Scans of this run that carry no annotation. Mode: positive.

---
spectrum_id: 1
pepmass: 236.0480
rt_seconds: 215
peak_list:
  106.983: 24
  106.993: 55
  107.048: 22
  113.962: 22
  118.059: 22
  120.089: 26
  125.003: 89
  133.009: 22
  148.991: 26
  154.083: 26
  159.974: 25
  175.019: 74
  176.985: 100
  177.984: 53
  178.988: 33
  193.024: 27
  206.929: 22
  218.101: 32

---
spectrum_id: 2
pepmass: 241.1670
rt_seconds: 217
peak_list:
  91.053: 40
  120.957: 56
  121.038: 47
  125.095: 44
  128.035: 42
  132.993: 42
  139.047: 45
  150.111: 40
  150.158: 48
  157.972: 42
  159.970: 100
  177.995: 45
  185.094: 50
  187.958: 42
  196.100: 82
  223.111: 42
  223.149: 44
  233.063: 42

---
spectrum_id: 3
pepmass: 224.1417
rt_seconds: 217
peak_list:
  79.057: 26
  90.023: 14
  91.054: 52
  93.069: 52
  93.077: 30
  119.048: 25
  120.052: 14
  121.066: 34
  125.005: 14
  130.946: 16
  132.106: 14
  133.044: 16
  149.028: 42
  165.057: 100
  165.071: 14
  166.062: 30
  187.021: 17
  207.096: 19

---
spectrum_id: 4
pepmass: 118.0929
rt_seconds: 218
peak_list:
  114.052: 16
  118.089: 100

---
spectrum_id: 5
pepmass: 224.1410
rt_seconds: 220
peak_list:
  77.040: 12
  79.055: 11
  91.053: 84
  93.075: 47
  103.055: 10
  110.061: 29
  119.047: 27
  121.064: 35
  136.993: 10
  137.955: 10
  143.954: 10
  163.051: 14
  163.116: 8
  164.048: 9
  165.055: 100
  174.014: 10
  184.952: 10
  205.046: 13

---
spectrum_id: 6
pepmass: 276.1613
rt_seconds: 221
peak_list:
  114.984: 10
  132.993: 16
  147.980: 7
  148.987: 19
  149.020: 5
  154.962: 8
  158.974: 31
  162.968: 7
  174.988: 5
  176.983: 100
  177.004: 7
  194.995: 37
  199.999: 12
  203.002: 23
  210.921: 5
  219.056: 8
  221.013: 12
  236.033: 21

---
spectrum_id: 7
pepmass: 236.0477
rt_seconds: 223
peak_list:
  106.989: 16
  118.942: 17
  121.045: 18
  125.004: 22
  135.971: 24
  147.008: 16
  147.023: 18
  150.997: 20
  151.010: 21
  158.976: 29
  160.994: 17
  171.028: 16
  175.023: 50
  175.974: 15
  176.139: 19
  176.984: 100
  193.032: 23
  195.018: 16

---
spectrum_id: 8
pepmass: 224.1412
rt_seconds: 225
peak_list:
  79.056: 35
  91.052: 65
  92.050: 27
  93.068: 66
  94.072: 15
  107.948: 14
  119.051: 13
  119.062: 14
  121.066: 39
  122.930: 14
  135.043: 13
  143.967: 15
  149.023: 23
  155.074: 14
  164.048: 14
  165.056: 100
  165.075: 29
  167.056: 15

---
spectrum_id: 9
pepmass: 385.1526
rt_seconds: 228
peak_list:
  88.021: 20
  97.027: 3
  134.026: 33
  135.002: 3
  136.062: 100
  137.072: 5
  159.092: 4
  215.997: 4
  219.091: 4
  227.038: 4
  229.065: 4
  250.074: 11
  252.074: 4
  262.906: 4
  264.997: 4
  336.965: 4
  340.910: 4
  385.147: 6

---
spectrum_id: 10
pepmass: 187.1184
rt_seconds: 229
peak_list:
  72.936: 22
  79.053: 37
  81.073: 56
  91.052: 25
  94.045: 22
  95.047: 26
  106.068: 20
  116.974: 20
  118.961: 24
  127.074: 38
  128.078: 33
  146.991: 20
  148.963: 49
  148.993: 21
  162.967: 21
  169.098: 100
  177.978: 20
  183.094: 22

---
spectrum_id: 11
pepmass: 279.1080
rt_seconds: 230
peak_list:
  118.941: 21
  135.945: 17
  136.952: 39
  148.989: 13
  149.024: 64
  150.968: 12
  153.958: 35
  158.975: 16
  173.051: 19
  176.983: 100
  179.003: 23
  194.997: 18
  196.001: 23
  201.050: 13
  202.998: 31
  205.018: 24
  219.059: 39
  236.033: 27

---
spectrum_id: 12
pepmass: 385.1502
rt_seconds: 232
peak_list:
  84.043: 4
  88.022: 29
  112.051: 7
  134.027: 48
  134.051: 6
  136.062: 100
  137.064: 14
  162.967: 4
  194.102: 4
  205.897: 4
  215.899: 4
  229.960: 4
  250.071: 12
  250.096: 7
  251.085: 6
  300.985: 4
  342.141: 4
  367.190: 4

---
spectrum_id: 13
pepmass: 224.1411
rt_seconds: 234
peak_list:
  91.054: 46
  93.072: 60
  96.071: 6
  102.043: 8
  103.056: 17
  111.987: 7
  119.047: 7
  121.064: 39
  136.057: 7
  136.952: 10
  137.056: 7
  149.021: 6
  165.055: 100
  165.103: 7
  166.056: 9
  170.073: 10
  184.967: 7
  200.926: 7

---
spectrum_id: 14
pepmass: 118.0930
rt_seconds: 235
peak_list:
  91.056: 100
  99.950: 75
  102.926: 36
  113.965: 69

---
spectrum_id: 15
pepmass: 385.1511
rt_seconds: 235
peak_list:
  84.043: 7
  88.023: 34
  89.021: 9
  99.046: 9
  119.041: 6
  134.027: 58
  136.062: 100
  137.048: 7
  204.947: 7
  218.054: 8
  236.062: 7
  250.073: 9
  258.117: 7
  268.859: 8
  305.143: 7
  331.923: 8
  356.032: 7
  361.204: 8

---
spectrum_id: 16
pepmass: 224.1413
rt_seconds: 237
peak_list:
  83.034: 12
  90.912: 19
  91.055: 70
  93.070: 39
  93.079: 23
  97.031: 14
  103.053: 37
  107.046: 12
  109.109: 12
  121.066: 32
  125.000: 20
  137.075: 20
  165.057: 100
  166.058: 12
  166.074: 21
  167.060: 14
  169.076: 14
  183.077: 14

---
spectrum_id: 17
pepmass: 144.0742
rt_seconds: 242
peak_list:
  79.055: 15
  82.956: 14
  90.948: 9
  91.053: 13
  98.060: 100
  99.066: 19
  102.974: 16
  104.964: 12
  106.939: 10
  116.103: 5
  116.975: 5
  117.058: 13
  117.948: 16
  118.969: 14
  120.973: 14
  131.972: 25
  132.885: 5

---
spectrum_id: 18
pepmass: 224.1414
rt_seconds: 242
peak_list:
  84.962: 10
  91.056: 43
  93.069: 58
  94.074: 6
  94.089: 7
  103.054: 13
  104.066: 7
  113.962: 8
  115.055: 8
  121.062: 49
  135.043: 9
  135.111: 8
  137.120: 7
  157.079: 7
  165.055: 100
  176.991: 7
  177.054: 12
  222.110: 13

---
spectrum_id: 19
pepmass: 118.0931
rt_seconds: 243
peak_list:
  105.041: 100
  110.994: 36

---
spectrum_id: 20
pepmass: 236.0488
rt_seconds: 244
peak_list:
  72.945: 19
  84.961: 24
  102.091: 27
  107.000: 21
  108.043: 23
  125.003: 45
  136.953: 22
  137.102: 24
  149.057: 20
  152.996: 21
  158.970: 23
  160.057: 22
  176.983: 100
  176.996: 31
  193.030: 37
  218.056: 21
  221.089: 42
  221.103: 44

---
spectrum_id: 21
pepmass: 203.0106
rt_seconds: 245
peak_list:
  84.959: 19
  97.968: 24
  113.960: 31
  114.987: 21
  119.948: 23
  130.983: 27
  131.967: 23
  133.010: 27
  135.948: 19
  136.950: 34
  144.067: 100
  144.076: 34
  148.961: 24
  154.956: 31
  159.970: 42
  164.937: 26
  174.006: 27
  176.973: 24

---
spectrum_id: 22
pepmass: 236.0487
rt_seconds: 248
peak_list:
  121.052: 16
  125.004: 32
  125.017: 21
  134.979: 20
  136.957: 19
  152.073: 22
  152.996: 18
  165.993: 18
  174.989: 16
  175.014: 20
  176.984: 100
  177.142: 16
  177.984: 29
  193.027: 33
  194.992: 18
  207.061: 18
  219.023: 17
  221.093: 31

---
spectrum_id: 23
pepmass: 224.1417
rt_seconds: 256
peak_list:
  91.054: 88
  92.063: 8
  93.069: 53
  103.058: 28
  104.055: 5
  119.049: 16
  119.068: 5
  121.068: 57
  140.079: 5
  154.074: 9
  161.068: 8
  165.054: 100
  165.067: 27
  165.081: 11
  166.060: 14
  203.927: 5
  209.125: 15
  209.141: 14

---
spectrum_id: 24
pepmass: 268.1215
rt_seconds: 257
peak_list:
  85.069: 5
  109.054: 3
  112.087: 4
  116.967: 4
  119.035: 18
  120.045: 4
  136.062: 100
  137.055: 12
  138.057: 4
  142.962: 5
  183.931: 4
  186.084: 4
  187.088: 5
  206.929: 4
  210.943: 6
  245.957: 4
  251.015: 4
  262.003: 4

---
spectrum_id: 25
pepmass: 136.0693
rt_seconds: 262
peak_list:
  76.955: 5
  89.862: 3
  94.037: 10
  95.954: 5
  96.038: 3
  104.007: 6
  107.046: 11
  108.957: 9
  110.035: 11
  119.033: 100
  119.063: 11

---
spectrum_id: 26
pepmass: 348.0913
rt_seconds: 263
peak_list:
  100.074: 5
  106.064: 9
  116.967: 9
  119.034: 5
  130.050: 11
  131.077: 5
  136.062: 100
  137.045: 4
  176.074: 4
  185.102: 5
  201.126: 5
  206.086: 5
  218.095: 5
  245.139: 5
  250.135: 6
  282.895: 5
  316.145: 5
  330.057: 6

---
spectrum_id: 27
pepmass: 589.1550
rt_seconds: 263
peak_list:
  207.995: 37
  224.997: 19
  226.004: 16
  235.985: 14
  235.996: 14
  248.999: 39
  250.001: 48
  250.015: 29
  250.122: 23
  253.997: 23
  262.007: 21
  267.001: 39
  277.997: 16
  340.033: 100
  341.041: 14
  395.040: 19
  423.047: 13
  458.076: 14

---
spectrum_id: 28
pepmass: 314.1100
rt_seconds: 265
peak_list:
  97.029: 24
  98.031: 2
  119.035: 7
  136.062: 100
  137.042: 3
  137.064: 8
  143.015: 4
  148.063: 2
  164.057: 10
  178.071: 6
  179.038: 3
  248.079: 2
  296.079: 9
  296.096: 2

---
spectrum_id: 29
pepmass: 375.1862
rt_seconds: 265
peak_list:
  129.068: 25
  153.040: 23
  154.066: 30
  156.081: 65
  157.081: 25
  167.080: 55
  168.082: 32
  183.090: 100
  184.101: 85
  185.104: 59
  185.117: 51
  218.097: 25
  220.955: 29
  229.098: 23
  230.087: 38
  271.135: 29
  331.175: 86
  357.147: 45

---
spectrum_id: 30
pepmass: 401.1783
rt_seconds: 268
peak_list:
  97.028: 60
  108.048: 46
  136.039: 28
  152.073: 22
  168.044: 21
  176.068: 50
  186.086: 20
  194.090: 20
  222.079: 45
  223.081: 20
  226.069: 33
  241.067: 23
  243.099: 29
  250.120: 32
  317.111: 100
  355.068: 20
  365.138: 42
  383.159: 20

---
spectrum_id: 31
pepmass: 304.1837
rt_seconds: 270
peak_list:
  97.028: 10
  135.063: 6
  157.079: 11
  171.090: 9
  172.095: 10
  177.030: 6
  179.056: 8
  186.084: 6
  187.082: 7
  187.103: 7
  191.112: 8
  199.073: 7
  201.103: 100
  202.105: 19
  211.114: 6
  213.865: 6
  254.888: 7
  260.177: 43

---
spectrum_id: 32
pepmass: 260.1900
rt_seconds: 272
peak_list:
  85.028: 29
  124.114: 25
  125.960: 37
  130.086: 44
  136.955: 26
  159.970: 100
  161.062: 25
  176.986: 76
  176.998: 58
  177.002: 41
  177.983: 67
  178.078: 25
  185.986: 62
  221.009: 35
  222.005: 27
  236.064: 27
  238.051: 40
  256.080: 29

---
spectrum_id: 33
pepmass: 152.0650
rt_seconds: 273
peak_list:
  82.041: 13
  90.903: 6
  92.901: 12
  93.064: 7
  94.005: 8
  107.034: 14
  108.081: 10
  110.036: 80
  122.064: 11
  128.044: 50
  129.981: 13
  135.002: 8
  135.029: 100
  135.050: 8
  135.059: 9
  136.032: 12
  136.091: 9
  139.985: 8

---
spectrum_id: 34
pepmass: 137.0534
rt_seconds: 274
peak_list:
  74.025: 4
  82.040: 13
  92.026: 15
  94.039: 30
  94.920: 6
  109.908: 5
  110.034: 100
  112.055: 10
  119.036: 85
  119.093: 10
  120.040: 9
  130.935: 5

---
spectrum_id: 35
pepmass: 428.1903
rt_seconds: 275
peak_list:
  120.044: 11
  136.063: 100
  137.067: 15
  152.055: 9
  177.068: 9
  205.096: 9
  244.038: 9
  266.116: 12
  268.107: 17
  296.094: 10
  344.123: 31
  345.112: 13
  345.117: 17
  392.144: 61
  393.145: 19
  410.147: 14
  410.163: 18
  411.156: 10

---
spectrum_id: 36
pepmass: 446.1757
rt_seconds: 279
peak_list:
  152.057: 100
  152.081: 10
  159.089: 6
  171.089: 6
  174.018: 4
  186.118: 4
  202.092: 7
  213.141: 11
  225.104: 4
  253.970: 4
  260.103: 11
  261.107: 4
  293.092: 5
  389.145: 44
  403.187: 5
  403.208: 8
  404.213: 4
  444.214: 5

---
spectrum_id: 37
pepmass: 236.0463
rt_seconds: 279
peak_list:
  89.086: 21
  103.058: 51
  110.069: 25
  113.962: 21
  125.002: 33
  131.981: 27
  134.988: 24
  136.952: 22
  149.059: 56
  156.989: 22
  166.980: 29
  174.969: 23
  175.019: 100
  176.980: 72
  177.990: 22
  178.076: 44
  190.081: 47
  231.162: 23

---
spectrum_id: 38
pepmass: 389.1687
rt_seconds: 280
peak_list:
  84.047: 30
  116.068: 19
  130.070: 19
  136.039: 19
  149.029: 46
  156.081: 37
  169.075: 91
  172.095: 22
  175.094: 22
  188.083: 22
  228.098: 33
  245.098: 21
  260.110: 100
  299.977: 22
  314.118: 21
  327.140: 22
  371.193: 28
  372.185: 21

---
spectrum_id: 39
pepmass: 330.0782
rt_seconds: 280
peak_list:
  97.031: 23
  136.062: 100
  136.099: 14
  141.061: 12
  152.071: 11
  186.935: 10
  188.122: 10
  203.071: 10
  206.905: 11
  208.061: 18
  221.039: 11
  251.029: 11
  281.137: 10
  293.144: 11
  311.169: 11
  312.051: 21
  313.039: 11
  328.132: 10

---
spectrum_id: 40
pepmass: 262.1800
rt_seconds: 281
peak_list:
  84.967: 15
  85.028: 100
  86.032: 17
  100.963: 11
  103.050: 10
  107.070: 13
  136.953: 25
  144.107: 18
  145.048: 41
  153.954: 28
  159.067: 10
  159.970: 10
  176.985: 29
  179.002: 28
  185.077: 25
  185.982: 11
  201.008: 13
  262.183: 23

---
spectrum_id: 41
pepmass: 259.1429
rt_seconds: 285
peak_list:
  84.044: 80
  112.074: 36
  113.061: 24
  130.048: 56
  130.088: 29
  134.065: 19
  150.093: 36
  153.948: 28
  153.966: 23
  154.966: 25
  158.974: 24
  159.969: 33
  176.985: 100
  177.003: 34
  178.997: 20
  196.096: 81
  225.125: 19
  242.100: 33

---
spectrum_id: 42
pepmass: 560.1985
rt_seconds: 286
peak_list:
  124.041: 12
  128.017: 13
  156.011: 100
  164.017: 15
  182.029: 19
  199.072: 9
  210.022: 17
  248.039: 10
  269.054: 19
  302.079: 21
  356.084: 8
  431.125: 80
  432.115: 9
  432.120: 10
  432.127: 10
  542.156: 18
  543.161: 8
  560.203: 14

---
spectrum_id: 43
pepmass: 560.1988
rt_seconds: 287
peak_list:
  129.066: 11
  156.012: 100
  158.008: 9
  182.025: 20
  182.046: 8
  199.070: 9
  210.022: 13
  269.059: 21
  270.062: 9
  302.077: 21
  413.113: 8
  429.111: 10
  431.124: 91
  431.160: 15
  432.127: 30
  485.146: 11
  542.157: 36
  560.199: 22

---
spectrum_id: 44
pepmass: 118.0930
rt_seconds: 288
peak_list:
  104.996: 27
  105.025: 35
  105.040: 35
  105.137: 58
  111.987: 38
  113.964: 100
  115.041: 58

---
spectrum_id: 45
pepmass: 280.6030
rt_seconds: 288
peak_list:
  84.045: 60
  124.039: 18
  128.016: 45
  130.051: 33
  149.023: 49
  149.064: 14
  153.957: 34
  156.010: 100
  157.012: 16
  158.973: 22
  162.970: 25
  164.018: 14
  178.998: 25
  181.044: 20
  182.029: 22
  182.042: 17
  248.034: 17
  279.096: 86

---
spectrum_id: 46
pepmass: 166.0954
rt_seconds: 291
peak_list:
  77.038: 3
  91.054: 9
  93.070: 5
  102.046: 2
  103.054: 36
  104.058: 4
  107.048: 3
  120.081: 100
  121.085: 13

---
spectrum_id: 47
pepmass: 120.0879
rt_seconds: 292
peak_list:
  91.055: 22
  93.070: 8
  102.046: 5
  103.054: 100
  104.057: 15
  118.065: 4
  118.087: 4

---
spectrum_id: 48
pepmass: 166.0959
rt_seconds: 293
peak_list:
  91.054: 12
  93.069: 4
  103.054: 33
  104.058: 4
  107.050: 3
  120.081: 100
  121.084: 15

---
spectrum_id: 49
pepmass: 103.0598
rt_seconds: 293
peak_list:
  76.881: 5
  77.040: 38
  82.898: 4
  85.009: 4
  91.998: 6
  95.052: 10
  103.056: 100

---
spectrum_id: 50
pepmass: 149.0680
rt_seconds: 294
peak_list:
  78.996: 3
  79.055: 15
  91.052: 7
  94.035: 4
  103.055: 100
  104.061: 4
  105.068: 3
  107.046: 8
  107.049: 10
  108.053: 4
  121.035: 8
  121.067: 4
  131.047: 4
  132.054: 4
  132.080: 4
  132.101: 3

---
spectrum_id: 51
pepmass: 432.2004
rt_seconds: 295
peak_list:
  107.053: 3
  120.080: 58
  120.100: 5
  121.085: 5
  122.063: 3
  131.051: 4
  159.097: 3
  166.086: 100
  166.108: 5
  167.088: 6
  167.097: 6
  231.081: 3
  249.074: 3
  249.090: 10
  249.109: 4
  250.094: 9
  267.106: 3
  385.082: 7

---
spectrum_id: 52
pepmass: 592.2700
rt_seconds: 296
peak_list:
  78.034: 3
  107.061: 3
  118.087: 4
  120.083: 17
  121.076: 45
  166.087: 12
  232.107: 23
  232.127: 4
  233.086: 3
  233.109: 12
  250.097: 3
  250.120: 100
  250.142: 11
  251.120: 22
  407.052: 3
  430.222: 3
  478.207: 5
  494.026: 3

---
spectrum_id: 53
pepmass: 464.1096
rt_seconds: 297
peak_list:
  136.062: 11
  148.061: 4
  162.078: 23
  188.056: 11
  192.052: 14
  206.068: 4
  234.060: 7
  252.072: 100
  252.110: 4
  253.075: 11
  464.103: 6

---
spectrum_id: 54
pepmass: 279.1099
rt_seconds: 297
peak_list:
  118.942: 16
  120.083: 10
  135.947: 18
  148.985: 18
  149.025: 56
  149.038: 15
  153.954: 37
  158.974: 40
  160.990: 15
  176.984: 100
  177.012: 12
  177.984: 11
  179.002: 14
  194.997: 20
  196.003: 12
  201.046: 13
  219.059: 35
  236.028: 12

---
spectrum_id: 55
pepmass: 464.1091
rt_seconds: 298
peak_list:
  136.061: 11
  148.059: 3
  160.065: 2
  162.077: 25
  163.080: 3
  188.058: 12
  192.054: 13
  192.073: 2
  206.072: 3
  234.067: 3
  252.074: 100
  252.120: 6
  253.074: 17

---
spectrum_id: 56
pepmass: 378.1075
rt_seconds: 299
peak_list:
  84.044: 12
  130.052: 25
  135.030: 16
  140.047: 7
  143.035: 9
  152.058: 100
  152.082: 9
  161.110: 7
  172.105: 6
  175.122: 7
  187.087: 10
  201.082: 9
  213.087: 11
  226.892: 9
  250.120: 14
  281.119: 7
  294.942: 7
  351.672: 7

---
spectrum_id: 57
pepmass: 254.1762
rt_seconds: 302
peak_list:
  80.047: 8
  91.051: 10
  98.062: 15
  106.064: 7
  125.070: 15
  131.973: 6
  154.075: 9
  167.115: 7
  171.026: 4
  176.098: 4
  186.929: 4
  193.086: 17
  195.113: 100
  196.117: 11
  212.144: 6
  223.117: 4
  239.056: 4
  252.167: 7

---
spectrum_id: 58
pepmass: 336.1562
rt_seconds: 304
peak_list:
  98.003: 17
  104.102: 13
  120.001: 13
  173.070: 13
  177.982: 13
  203.062: 42
  204.126: 13
  205.103: 13
  206.133: 14
  215.036: 13
  219.093: 13
  233.076: 85
  233.097: 37
  234.089: 22
  270.974: 13
  278.127: 17
  292.150: 100
  293.157: 36

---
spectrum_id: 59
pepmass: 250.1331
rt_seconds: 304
peak_list:
  84.080: 29
  91.054: 38
  103.053: 30
  116.061: 61
  118.062: 31
  134.958: 30
  134.974: 27
  149.927: 30
  159.032: 27
  169.062: 48
  169.072: 43
  184.077: 29
  187.089: 43
  193.087: 100
  212.949: 44
  225.943: 32
  232.115: 58
  233.110: 28

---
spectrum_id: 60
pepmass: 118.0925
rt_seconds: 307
peak_list:
  86.906: 50
  88.927: 19
  90.949: 42
  91.060: 100
  102.951: 48
  105.040: 75
  106.041: 85
  108.904: 65
  113.961: 73

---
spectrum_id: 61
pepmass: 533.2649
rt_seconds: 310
peak_list:
  137.073: 11
  167.073: 14
  211.089: 47
  212.096: 16
  212.105: 18
  224.093: 17
  232.109: 11
  240.114: 35
  241.097: 19
  241.117: 13
  258.124: 30
  270.128: 15
  368.170: 21
  369.155: 30
  386.185: 29
  515.221: 100
  515.225: 93
  516.231: 22

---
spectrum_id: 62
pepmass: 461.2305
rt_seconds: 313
peak_list:
  130.057: 12
  144.082: 12
  157.082: 13
  157.085: 10
  171.088: 13
  187.117: 10
  187.128: 14
  202.097: 13
  203.100: 14
  213.137: 87
  250.118: 11
  252.069: 23
  331.136: 12
  416.175: 27
  416.181: 20
  417.174: 11
  417.211: 100
  418.217: 12

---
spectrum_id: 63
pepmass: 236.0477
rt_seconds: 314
peak_list:
  94.065: 97
  97.006: 26
  118.071: 64
  123.054: 27
  125.003: 100
  134.063: 27
  136.074: 50
  146.062: 66
  156.060: 30
  157.061: 30
  174.044: 28
  176.984: 81
  177.056: 43
  177.069: 26
  190.158: 37
  190.920: 29
  193.026: 27
  195.140: 36

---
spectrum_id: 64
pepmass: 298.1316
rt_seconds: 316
peak_list:
  97.027: 17
  99.077: 8
  130.051: 21
  136.048: 9
  143.057: 9
  149.048: 39
  152.041: 9
  157.098: 11
  163.042: 9
  166.072: 100
  167.055: 32
  167.078: 23
  171.068: 9
  181.942: 9
  184.956: 10
  186.095: 8
  237.114: 9
  263.944: 9

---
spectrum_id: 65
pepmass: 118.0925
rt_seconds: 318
peak_list:
  97.135: 46
  107.951: 79
  109.988: 93
  113.964: 100
  114.953: 71

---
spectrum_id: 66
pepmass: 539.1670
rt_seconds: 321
peak_list:
  180.068: 36
  196.060: 23
  197.090: 25
  242.066: 33
  259.091: 25
  287.087: 25
  305.099: 29
  307.115: 19
  323.087: 31
  369.094: 27
  415.095: 38
  433.110: 34
  451.125: 30
  475.118: 63
  479.112: 28
  493.129: 100
  497.125: 35
  521.122: 67

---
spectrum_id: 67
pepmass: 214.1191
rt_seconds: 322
peak_list:
  80.049: 79
  100.028: 34
  100.909: 39
  105.068: 82
  128.080: 74
  130.052: 68
  130.082: 74
  130.942: 61
  144.066: 58
  145.088: 63
  155.123: 97
  156.098: 71
  160.076: 58
  169.104: 58
  170.085: 66
  196.093: 100
  197.233: 55
  198.104: 76

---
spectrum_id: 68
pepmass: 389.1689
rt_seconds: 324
peak_list:
  84.047: 26
  130.049: 58
  142.070: 43
  143.074: 44
  149.025: 81
  169.075: 70
  179.083: 24
  189.104: 27
  224.084: 27
  249.985: 29
  253.024: 43
  260.102: 100
  260.118: 23
  290.680: 23
  324.126: 32
  330.060: 27
  345.123: 24
  372.123: 28

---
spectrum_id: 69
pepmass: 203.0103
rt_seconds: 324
peak_list:
  84.961: 49
  85.075: 44
  87.096: 51
  92.048: 49
  111.093: 40
  129.073: 49
  132.101: 95
  132.947: 49
  132.961: 51
  136.954: 100
  144.060: 87
  145.073: 44
  150.971: 47
  154.972: 55
  157.075: 53
  165.049: 47
  182.014: 49
  197.061: 47

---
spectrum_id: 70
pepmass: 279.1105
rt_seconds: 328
peak_list:
  121.030: 15
  135.943: 18
  136.952: 53
  149.024: 100
  149.042: 20
  150.026: 17
  153.955: 24
  158.972: 36
  176.985: 89
  177.005: 16
  177.017: 15
  179.000: 30
  195.002: 16
  201.043: 15
  201.056: 26
  205.018: 18
  223.029: 19
  250.104: 49

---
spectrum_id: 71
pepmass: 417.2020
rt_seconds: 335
peak_list:
  99.057: 37
  143.073: 58
  159.114: 51
  174.107: 42
  182.078: 38
  182.965: 43
  187.084: 100
  191.083: 46
  202.074: 40
  215.170: 38
  216.092: 38
  233.089: 42
  253.068: 45
  288.137: 74
  356.032: 45
  372.140: 42
  399.166: 48
  413.064: 46

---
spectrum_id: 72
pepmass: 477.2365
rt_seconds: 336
peak_list:
  130.064: 7
  157.074: 6
  159.093: 4
  199.122: 4
  202.097: 8
  225.101: 8
  269.092: 4
  271.106: 9
  272.113: 3
  287.100: 3
  288.134: 13
  289.129: 6
  399.167: 5
  417.177: 100
  417.223: 4
  418.179: 26
  434.206: 5
  461.159: 6

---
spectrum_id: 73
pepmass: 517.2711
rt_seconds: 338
peak_list:
  121.076: 37
  130.051: 2
  187.087: 6
  232.109: 24
  233.093: 6
  233.111: 4
  250.119: 100
  251.121: 12

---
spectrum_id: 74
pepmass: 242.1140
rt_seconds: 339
peak_list:
  75.059: 43
  84.045: 46
  93.052: 46
  118.066: 43
  122.059: 76
  126.126: 49
  131.971: 47
  141.952: 100
  141.963: 57
  159.972: 55
  177.973: 63
  178.058: 50
  182.994: 43
  187.082: 41
  198.076: 68
  198.095: 73
  198.109: 51
  224.099: 68
